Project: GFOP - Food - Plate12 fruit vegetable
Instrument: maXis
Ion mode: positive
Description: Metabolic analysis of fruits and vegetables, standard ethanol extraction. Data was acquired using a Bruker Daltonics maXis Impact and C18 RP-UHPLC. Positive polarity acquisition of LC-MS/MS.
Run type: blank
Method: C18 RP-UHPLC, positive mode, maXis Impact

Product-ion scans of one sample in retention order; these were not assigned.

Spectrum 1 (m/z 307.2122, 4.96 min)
(121.014,7)
(137.007,15)
(153.003,26)
(154.003,4)
(155.019,36)
(171.014,100)
(172.014,13)
(173.016,5)
(189.021,4)
(223.119,7)
(239.113,7)

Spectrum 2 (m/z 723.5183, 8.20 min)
(137.134,3)
(239.238,9)
(263.234,3)
(313.271,4)
(337.274,3)
(551.403,3)
(551.501,100)
(552.507,30)
(553.508,5)
(599.505,7)
(601.519,10)

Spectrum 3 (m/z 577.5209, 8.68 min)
(81.071,11)
(83.085,8)
(95.085,10)
(109.101,18)
(111.114,6)
(123.118,9)
(135.119,11)
(137.132,8)
(151.150,8)
(165.164,8)
(239.238,20)
(265.256,15)
(266.257,5)
(339.226,5)
(504.342,13)
(575.504,14)
(577.520,100)

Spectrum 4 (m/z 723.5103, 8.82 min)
(148.997,12)
(239.236,8)
(263.238,4)
(313.275,18)
(337.109,4)
(337.270,4)
(551.504,100)
(552.508,34)
(553.506,12)
(597.483,6)
(598.500,4)
(599.500,5)
(600.508,4)
(601.479,4)
(601.522,11)
(602.530,4)
(721.480,4)
(723.500,6)

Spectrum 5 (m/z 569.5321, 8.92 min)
(61.012,2)
(93.039,2)
(95.084,3)
(107.049,2)
(117.041,3)
(117.075,4)
(131.084,4)
(147.085,2)
(282.283,3)
(300.289,3)
(313.291,4)
(317.252,8)
(318.251,2)
(331.303,3)
(569.533,100)

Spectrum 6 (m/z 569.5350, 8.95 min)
(99.063,5)
(131.088,6)
(282.281,13)
(300.292,5)
(317.254,9)
(569.533,100)

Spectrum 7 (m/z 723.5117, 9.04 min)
(95.085,3)
(97.102,4)
(123.119,4)
(148.998,11)
(239.237,13)
(313.274,14)
(314.280,7)
(467.375,4)
(551.505,100)
(552.504,35)
(553.512,7)
(597.486,6)
(599.504,7)
(600.499,5)
(601.519,16)
(602.520,5)
(623.494,5)
(721.494,3)

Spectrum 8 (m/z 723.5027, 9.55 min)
(95.085,8)
(123.119,7)
(137.134,5)
(148.997,27)
(239.236,13)
(263.234,6)
(313.277,8)
(551.505,100)
(552.505,37)
(575.503,8)
(597.485,16)
(598.497,6)
(599.506,27)
(600.506,12)
(601.520,25)
(602.523,8)
(721.477,6)
(723.495,24)

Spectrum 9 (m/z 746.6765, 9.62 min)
(95.087,7)
(148.997,8)
(195.003,24)
(239.239,7)
(265.252,7)
(313.275,7)
(339.291,7)
(384.325,16)
(401.357,10)
(551.503,5)
(577.520,100)
(578.523,29)
(602.521,11)
(603.534,5)
(605.548,32)
(606.554,13)
(665.599,6)
(666.610,5)

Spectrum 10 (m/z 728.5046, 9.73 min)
(175.133,5)
(183.044,6)
(184.073,16)
(263.242,14)
(265.252,5)
(337.112,7)
(337.277,8)
(447.288,4)
(553.511,7)
(575.506,9)
(576.510,6)
(599.502,31)
(600.507,14)
(601.520,80)
(602.522,34)
(603.539,11)
(604.539,5)
(728.496,100)

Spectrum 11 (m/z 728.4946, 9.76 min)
(183.039,9)
(184.073,11)
(263.239,11)
(337.104,43)
(337.271,9)
(338.109,9)
(339.291,5)
(552.507,4)
(553.514,8)
(575.504,14)
(576.509,6)
(599.501,20)
(600.508,13)
(601.519,70)
(602.521,27)
(603.526,8)
(629.478,5)
(728.498,100)

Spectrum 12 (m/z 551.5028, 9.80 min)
(95.088,9)
(239.240,19)
(551.507,100)
